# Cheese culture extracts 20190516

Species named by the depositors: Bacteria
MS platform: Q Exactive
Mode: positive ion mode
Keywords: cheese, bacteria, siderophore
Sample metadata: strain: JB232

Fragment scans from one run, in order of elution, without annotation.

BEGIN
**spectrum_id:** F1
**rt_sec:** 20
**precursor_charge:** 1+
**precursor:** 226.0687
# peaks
• (226.069,869)
• (148.037,303)
• (90.977,999)
• (83.011,82)
END

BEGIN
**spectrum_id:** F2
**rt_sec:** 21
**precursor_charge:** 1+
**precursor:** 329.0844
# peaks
• (329.084,999)
• (185.043,85)
• (167.031,125)
• (136.062,75)
• (114.837,79)
• (80.948,107)
• (51.904,55)
END

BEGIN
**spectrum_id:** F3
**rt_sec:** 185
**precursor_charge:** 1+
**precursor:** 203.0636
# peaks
• (203.064,999)
• (176.963,56)
• (176.802,62)
• (102.092,77)
• (62.060,53)
END

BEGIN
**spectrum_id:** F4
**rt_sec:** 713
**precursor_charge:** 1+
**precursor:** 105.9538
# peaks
• (97.008,34)
• (66.034,55)
• (65.026,124)
• (64.928,999)
• (64.019,47)
• (62.929,32)
• (55.048,25)
END
